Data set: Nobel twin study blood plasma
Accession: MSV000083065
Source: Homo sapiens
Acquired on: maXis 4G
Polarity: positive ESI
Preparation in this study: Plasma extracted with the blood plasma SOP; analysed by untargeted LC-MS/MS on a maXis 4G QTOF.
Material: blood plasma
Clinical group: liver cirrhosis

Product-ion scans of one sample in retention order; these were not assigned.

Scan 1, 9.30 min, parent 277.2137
277.2102 100
109.0981 13
151.1056 11
167.1138 11
193.0530 11
121.1009 10
212.0020 10
79.0548 9
144.0540 9
225.1287 9
133.9758 9
250.1350 8
114.9471 7
191.1363 7
194.9456 7
191.0878 6
254.9484 6
249.2053 6

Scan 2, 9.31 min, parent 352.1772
329.1605 100
311.1536 55
184.0718 53
189.0051 43
331.1603 33
185.0104 25
311.1945 22
312.1575 22
330.1638 22
153.0223 21
157.0148 21
140.9865 18
179.0343 18
209.0873 17
327.1719 15
147.0107 15
286.8460 14
294.1779 14

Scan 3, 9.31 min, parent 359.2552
359.2563 100
157.1004 9
189.1666 8
134.0433 7
146.0131 6
175.1093 6
223.2399 6
231.8581 6
301.1411 6
255.1434 6
178.9895 6
181.9846 5
190.0512 5
243.1179 5
155.0224 5
165.0500 5
339.2440 5
207.0783 5

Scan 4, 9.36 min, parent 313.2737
313.2749 100
311.3064 10
229.2269 9
85.0992 7
83.0859 6
109.0994 6
239.2334 5
128.1498 4
275.2689 4
311.2472 4
139.0021 4
171.0312 4
123.0383 3
258.2538 3
157.9735 3
81.0606 3
132.9675 3
148.0818 3

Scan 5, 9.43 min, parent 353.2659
353.2683 100
351.2297 86
264.2671 36
343.7874 16
131.0904 13
99.0675 13
132.0005 12
351.1729 10
114.0314 10
217.1980 10
133.0805 10
331.3071 10
98.0452 9
334.2482 9
343.2753 9
229.0288 9
265.2687 9
161.9450 9

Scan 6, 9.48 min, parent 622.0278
622.0291 100
184.0732 13
393.9734 7
602.0188 7
540.0040 6
170.9636 6
477.9866 5
331.9508 5
434.3464 4
329.9568 4
355.0951 4
538.0046 4
164.9564 4
332.9627 4
603.4564 4
123.1136 4
125.9910 4
246.9233 4

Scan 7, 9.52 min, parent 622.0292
622.0309 100
540.0054 13
309.9540 7
227.9259 6
619.4155 6
287.9465 5
289.9428 5
133.1020 5
212.9099 5
247.9336 5
290.9250 5
437.4336 4
270.9167 4
457.9704 4
475.9937 4
477.9876 4
202.9799 4
558.0137 4

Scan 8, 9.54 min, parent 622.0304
622.0262 100
540.0005 16
413.9784 10
558.0218 7
170.9681 7
227.9167 6
619.4466 6
204.9718 5
150.1395 5
334.1225 5
455.9794 5
345.1673 5
349.2068 5
247.9352 4
619.1833 4
203.0191 4
243.9371 4
415.9706 4

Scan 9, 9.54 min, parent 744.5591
184.0734 100
744.5695 18
185.0769 8
124.9966 5
186.0770 3
742.5867 2
605.5466 2

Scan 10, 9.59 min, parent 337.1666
337.1677 100
189.0050 15
335.1529 8
203.0213 7
170.9959 7
167.0099 6
199.0050 6
205.0114 6
253.0787 5
185.0112 5
191.0030 5
199.0284 5
171.0289 5
226.0501 4
179.0123 4
184.9833 4
239.0559 4
201.0048 4

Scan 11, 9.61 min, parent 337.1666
337.1677 100
189.0052 13
225.0417 12
185.0095 11
174.9897 10
170.9968 8
203.0203 7
199.0254 7
335.1559 7
184.9898 7
172.9897 7
130.9973 5
199.0010 5
154.9942 5
142.9996 5
167.0337 4
201.0054 4
156.9775 4

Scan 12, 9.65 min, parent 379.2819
379.2822 100
337.2076 11
377.2760 4
191.0041 3
376.8289 3
377.1635 2
251.0586 2
339.1690 2
363.3241 2
213.0368 2
261.1799 2
355.1778 2
196.9896 2
173.0069 2
202.9982 2
305.2515 2
335.1566 2
123.1186 2

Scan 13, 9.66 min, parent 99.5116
97.0095 100
88.0036 64
83.9945 14
93.0016 14

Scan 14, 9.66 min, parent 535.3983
535.4016 100
533.3694 49
501.3971 42
339.2488 41
519.4023 31
532.3803 28
363.1716 23
319.1902 21
133.1021 21
419.2288 20
113.0981 18
219.1296 18
515.3565 18
159.1165 18
123.1143 16
145.0971 16
517.3950 16
99.0820 16

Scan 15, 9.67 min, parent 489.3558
489.3566 100
487.3392 22
239.1449 15
357.2756 14
447.7286 14
437.3446 11
277.2106 11
473.3685 11
83.0846 10
184.0695 10
209.1248 10
121.0997 10
487.1638 10
373.3055 9
197.1346 9
169.1221 9
299.2717 9
475.3812 9

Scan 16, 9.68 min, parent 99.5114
97.0092 100
88.0028 48
98.0080 24
79.9978 11
88.9994 9

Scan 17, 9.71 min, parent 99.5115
88.0049 100
97.0094 69
98.0010 38
88.9945 14
79.9973 12

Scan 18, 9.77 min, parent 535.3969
535.3969 100
533.3838 22
519.3980 21
339.2509 18
95.0852 17
340.2564 13
221.1538 12
501.3927 12
499.3766 11
518.3975 11
503.4151 11
466.2435 10
141.1303 10
356.2878 10
184.0711 10
425.3124 10
497.2832 10
184.9830 9

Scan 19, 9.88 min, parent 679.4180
679.4180 100
677.4020 5
184.0738 2
219.1719 1
323.1848 1
163.1108 1
401.2309 1
676.4108 1
268.1255 1
324.1837 1
348.1967 1
377.2368 1
267.1268 1
547.3235 1

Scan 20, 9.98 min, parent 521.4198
184.0746 100
521.4182 69
519.4022 58
503.3979 51
465.3668 49
501.3882 38
151.1478 31
502.3894 26
391.3525 26
518.3903 25
505.4238 24
187.1456 21
219.1451 21
159.1254 20
132.0898 20
175.1083 20
405.3706 20
519.2716 20

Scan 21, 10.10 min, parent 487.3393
487.3391 100
263.1608 67
245.1505 60
265.1761 50
247.1697 22
485.3530 21
485.3274 20
239.1632 19
246.1532 14
321.2480 11
135.1145 11
273.1807 9
264.1628 8
211.1345 7
161.1378 7
299.1529 7
301.2207 7
149.0932 7

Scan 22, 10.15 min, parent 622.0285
622.0296 100
540.0109 25
210.9203 10
352.9450 9
485.2951 8
373.9634 8
184.0692 8
558.0189 8
274.9338 8
320.7456 8
413.9662 7
274.1704 7
353.9449 7
477.9910 7
619.4127 6
368.2275 6
619.4981 6
309.9546 6

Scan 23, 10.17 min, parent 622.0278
622.0232 100
329.9565 20
193.0849 14
287.9581 14
477.9920 13
228.9110 13
184.0714 12
373.9622 11
619.4337 11
618.4833 11
289.9457 11
619.5036 11
269.9399 11
601.3616 10
319.2020 10
254.9236 10
223.1953 9
430.6732 9

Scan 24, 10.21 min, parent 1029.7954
561.4140 100
562.4158 32
491.3688 14
563.4224 13
492.3691 5

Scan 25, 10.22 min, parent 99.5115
99.5119 100
97.0095 94
88.0033 32
89.0018 27

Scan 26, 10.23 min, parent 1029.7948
561.4141 100
562.4158 37
563.4179 10
491.3729 10
492.3732 6
184.0770 4
559.3990 3
564.4235 3

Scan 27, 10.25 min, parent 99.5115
88.0038 100
97.0107 55
96.0358 10
88.9857 9
98.0061 9

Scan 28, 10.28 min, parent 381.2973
381.2968 100
357.1921 26
339.1824 22
189.0044 15
191.0033 12
203.0198 11
174.9883 10
337.1609 8
185.0094 8
341.1801 7
170.9949 7
358.1994 7
201.0247 7
172.9889 6
199.0261 6
176.9859 6
359.1877 5
209.0823 4

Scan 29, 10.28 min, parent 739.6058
381.2967 100
184.0732 53
382.3029 12
185.0754 5
124.9984 4
86.0968 3
383.3098 3
599.9034 2

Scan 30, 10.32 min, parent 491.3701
491.3726 100
489.3553 56
209.1161 16
321.2448 8
433.3689 7
273.1838 6
211.1339 5
303.2286 4
191.1013 4
239.1623 4
415.3540 4
175.1478 3
119.0821 3
211.0652 3
441.3797 2
457.3617 2
475.3739 2
263.1635 2

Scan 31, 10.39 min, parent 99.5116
97.0101 100
98.0053 30
83.9956 17
97.9818 16
87.9992 12

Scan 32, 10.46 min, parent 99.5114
88.0028 100
97.0079 83
78.9985 39
89.0007 18

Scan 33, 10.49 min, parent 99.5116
97.0092 100
88.0035 55
89.0024 14
97.8867 11

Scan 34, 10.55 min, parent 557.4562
557.4565 100
95.0855 13
281.2527 12
319.2637 10
121.0981 9
449.3627 9
263.2321 8
245.2246 7
540.4570 7
555.2776 6
331.2625 6
429.7448 6
253.2652 6
261.2154 6
299.2600 6
448.1322 6
232.2161 6
279.2299 6

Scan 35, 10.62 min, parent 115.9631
115.9637 100
102.9510 2

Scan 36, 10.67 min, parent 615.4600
615.4603 100
613.4372 6
613.3515 5
613.4684 5
299.2620 3
184.0698 3
265.2360 2
331.1736 2
445.2803 2
577.2822 2
275.1201 2
552.3365 2
211.1617 2
338.2399 2
242.1154 2
486.2989 2
577.3437 2
296.2377 2

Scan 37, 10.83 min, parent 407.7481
337.1671 100
184.0727 68
86.0949 47
124.9994 33
163.0148 29
334.1681 25
339.1594 23
225.0401 17
170.9939 16
181.0235 16
407.7430 16
338.1741 16
239.0584 13
241.0527 13
189.0041 12
398.3389 11
142.9796 10
185.0117 10

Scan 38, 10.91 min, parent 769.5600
184.0732 100
627.5347 17
758.5712 11
185.0750 10
628.5375 8
759.5778 6
124.9984 5
146.9819 5
341.3037 4
766.5753 4
86.0955 4
629.5370 3
756.5551 2
767.5776 2

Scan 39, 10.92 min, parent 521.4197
503.4163 100
504.4054 90
184.0745 53
485.3950 45
487.4137 42
419.3935 35
505.4339 35
379.2873 34
505.4089 33
255.2089 30
519.4002 30
81.0707 29
151.1445 29
105.0708 28
133.0973 26
99.0447 26
195.1398 24
145.0990 24

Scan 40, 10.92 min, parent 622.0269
622.0320 100
619.4813 18
618.4810 11
227.9234 7
475.9970 7
265.9478 6
214.9939 5
274.9281 4
178.1011 4
309.0020 4
338.3300 4
119.0825 4
243.9354 4
540.0093 4
228.9769 4
319.1282 4
107.0824 4
269.9415 3

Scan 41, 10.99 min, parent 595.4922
577.4883 100
578.4861 60
592.4713 57
575.4697 57
559.4816 53
557.4579 48
561.4827 42
391.3595 40
279.2356 37
593.4684 37
184.0734 36
203.1292 35
263.2368 35
478.3284 35
133.0987 31
558.4612 27
159.1141 27
593.5162 27

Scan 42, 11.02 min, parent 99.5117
97.0090 100
88.0025 90
78.9983 50
98.0065 45
89.0003 21

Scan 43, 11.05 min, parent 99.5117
97.0110 100
88.0041 66
98.0071 38
97.1207 18
78.9986 17
79.9960 17
92.9474 7

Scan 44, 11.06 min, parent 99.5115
97.0094 100
98.0050 10
78.9983 7
79.9963 7
87.9965 5

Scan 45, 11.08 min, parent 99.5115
88.0035 100
97.0080 66
98.0042 29
89.0016 23
84.9456 15
78.9986 10

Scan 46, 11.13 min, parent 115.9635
115.9638 100
92.9481 8

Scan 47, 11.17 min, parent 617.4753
617.4752 100
339.2514 7
615.4695 4
184.0719 2
337.2339 2
478.0015 2
409.2487 2
540.0023 2
271.9470 1
338.1558 1
478.7769 1
577.3242 1
602.5182 1
265.9443 1
457.9774 1
489.3696 1
607.5182 1
157.0050 1

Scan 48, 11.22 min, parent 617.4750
617.4760 100
339.2488 23
337.2378 12
615.4611 5
340.2494 5
338.2441 4
357.0677 4
287.9959 4
373.1118 4
86.0974 3
359.0822 3
577.3391 3
224.0707 3
170.9897 2
477.9936 2
273.3385 2
335.2281 2
221.1350 2

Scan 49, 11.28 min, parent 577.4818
577.4827 100
575.4710 66
559.4824 62
560.4678 54
139.1133 41
277.2177 38
557.4447 36
137.1281 36
558.4513 35
81.0675 34
293.2478 33
403.3535 33
283.2286 29
121.0993 29
560.5006 29
123.1151 26
425.3519 26
460.3589 25

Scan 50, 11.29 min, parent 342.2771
184.0722 100
262.2466 33
263.2508 16
342.2790 14
264.2636 11
243.1696 8
281.0826 8
153.1640 8
179.9849 7
171.1513 7
247.2390 6
124.0924 6
194.1544 5
279.9158 5
285.2875 5
135.1185 5
299.1921 4
283.1059 4

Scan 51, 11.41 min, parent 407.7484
184.0736 100
337.1648 69
86.0956 48
338.1699 40
407.7465 39
339.1605 25
262.2561 23
124.9972 19
189.0054 18
239.0605 18
335.1450 18
190.9984 18
260.0045 17
163.0112 17
199.0290 17
225.0396 17
334.1686 17
183.0298 16

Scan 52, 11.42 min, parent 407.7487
337.1674 100
184.0747 100
86.0951 34
339.1619 33
264.2722 32
407.7465 30
124.9976 29
338.1756 28
335.1484 27
199.0011 20
229.0422 20
163.0110 19
334.1703 18
170.9932 16
189.0058 14
225.0401 14
139.0028 12
215.0347 12

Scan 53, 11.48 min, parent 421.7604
337.1700 100
184.0732 58
339.1682 34
163.0173 32
86.0943 28
239.0557 25
340.1630 22
225.0394 22
217.0359 21
338.1664 18
205.0114 18
335.1695 18
189.0014 16
185.0099 16
219.0073 15
170.9913 15
171.0303 14
164.9959 14

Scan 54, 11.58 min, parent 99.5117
97.0092 100
88.0049 87
89.0013 14
98.0033 11
84.9932 10

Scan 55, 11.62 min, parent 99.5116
88.0036 100
97.0069 100
97.9990 65
79.9967 47
78.9962 32
89.0052 28
83.1016 20

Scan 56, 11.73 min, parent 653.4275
391.1977 100
393.1930 41
389.1849 38
373.1877 32
653.4331 22
170.9883 21
392.1965 21
390.1876 18
371.1751 15
199.0020 14
394.1996 13
203.0424 11
264.2651 11
157.0107 9
632.6533 9
264.0343 9
649.7411 9
247.0544 8

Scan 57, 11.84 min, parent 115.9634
115.9640 100
92.9461 14

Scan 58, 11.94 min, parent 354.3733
354.3730 100
284.2930 15
184.0738 7
230.1385 4
264.2674 3
216.1111 2
316.1735 2
95.0842 2
189.1107 2
161.0631 2
111.1128 2
319.1469 2
148.9615 2
295.0549 2
343.2913 2
231.1339 1
231.2173 1
256.2647 1

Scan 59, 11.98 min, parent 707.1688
707.1688 100
184.0725 47
371.1039 12
185.0793 11
124.9985 11
373.0981 10
357.0675 9
223.0667 9
703.5552 8
704.5693 8
299.0685 7
431.0878 7
447.1154 7
374.1000 7
281.0459 6
287.0174 6
225.0386 6
355.0760 6

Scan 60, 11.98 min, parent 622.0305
622.0320 100
619.4913 56
620.4974 26
540.0034 22
339.2511 17
620.4509 10
277.2150 9
620.3355 9
455.9938 8
248.9131 7
149.9660 7
212.9169 7
309.9513 7
252.9404 6
181.1603 6
305.1807 6
311.9401 6
185.9972 6

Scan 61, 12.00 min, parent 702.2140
184.0725 100
371.1022 45
355.0688 35
223.0639 26
299.0586 25
225.0432 18
281.0506 17
267.0008 17
285.0103 17
372.0996 16
429.0854 15
359.0279 15
445.1182 14
297.0801 10
430.0867 10
300.0590 9
207.0314 8
446.1168 8

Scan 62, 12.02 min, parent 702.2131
184.0722 100
371.1016 38
225.0440 26
223.0646 24
299.0608 21
355.0686 20
445.1178 16
446.1198 16
266.9985 15
372.1020 14
281.0502 14
285.0067 14
429.0903 13
185.0766 12
359.0271 10
447.1160 9
207.0316 9
282.0501 9

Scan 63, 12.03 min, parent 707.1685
184.0733 100
707.1723 67
704.5751 27
703.5719 24
373.1056 15
124.9987 12
371.1020 10
355.0638 10
223.0647 8
431.0925 8
299.0616 7
448.1192 6
704.5081 5
447.1440 5
185.0791 5
704.4176 5
295.1511 4
589.3878 4

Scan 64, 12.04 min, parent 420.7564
337.1637 100
184.0720 83
363.1777 60
339.1638 51
86.0945 46
124.9999 38
163.0134 37
189.0098 28
127.1463 28
338.1721 24
420.7554 24
360.1874 21
169.0160 19
185.0778 18
364.1847 18
182.9835 17
199.0292 17
223.9938 17

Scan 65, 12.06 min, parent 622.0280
622.0289 100
619.4855 39
620.4953 29
339.2509 21
540.0087 9
558.0096 7
351.9580 7
245.9429 7
227.9254 6
475.9883 6
618.3961 5
413.9883 5
421.7909 5
274.9271 5
292.9229 5
165.1688 5
184.0766 5
272.9465 5

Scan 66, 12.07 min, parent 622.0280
622.0292 100
619.4908 71
339.2516 30
620.4918 27
539.9991 10
285.9586 9
618.4815 7
289.9427 6
274.9243 5
373.9738 5
457.9830 4
231.1309 4
456.0021 4
456.5284 4
558.0266 4
393.9734 4
247.9351 4
421.7480 4

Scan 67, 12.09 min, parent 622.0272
622.0279 100
619.4919 94
339.2512 68
620.4938 51
340.2509 18
539.9987 14
619.4063 9
290.9352 7
558.0270 7
227.9277 6
393.9609 6
475.9958 6
620.3384 6
210.9143 5
339.1805 5
97.0954 5
164.9540 4
234.0632 4

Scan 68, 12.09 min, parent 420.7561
163.0157 100
184.0748 78
337.1698 72
86.0944 53
339.1662 52
363.1798 45
365.1904 40
360.1907 36
179.0365 33
371.6990 32
124.9987 31
189.0052 31
85.1016 26
239.0590 26
181.0280 24
231.0396 22
167.0336 22
185.0766 21

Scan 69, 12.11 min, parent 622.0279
622.0282 100
619.4904 47
339.2495 39
620.4913 30
540.0018 15
212.9147 9
245.9322 7
340.2539 7
331.9542 7
229.9246 6
269.9347 5
228.9104 5
475.9974 4
296.9280 4
316.3865 4
618.4797 4
272.9345 4
252.9332 3

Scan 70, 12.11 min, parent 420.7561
184.0734 100
363.1850 82
163.0162 66
149.0229 57
420.7616 51
337.1665 48
191.0050 40
339.1730 39
93.0684 37
170.9950 37
365.1714 31
229.0345 31
335.1450 30
125.0016 29
203.0217 29
256.0233 27
366.1836 27
167.0032 26

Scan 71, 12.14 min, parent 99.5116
97.0089 100
88.0023 67
89.0006 43
78.9970 33
96.9880 24
83.9944 9

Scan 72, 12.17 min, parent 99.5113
78.9983 100
88.0038 95
97.0103 75
98.0079 27

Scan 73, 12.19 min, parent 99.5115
88.0046 100
97.0085 81
78.9981 25
89.0015 23
80.9290 10

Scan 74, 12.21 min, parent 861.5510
163.1107 100
527.3034 88
415.1744 75
471.2362 70
184.0738 40
637.2961 32
219.1740 31
675.3555 27
472.2390 24
416.1760 22
149.0605 20
693.3705 19
694.3675 18
601.5188 18
731.4163 17
528.3043 15
749.4307 15
638.2994 14
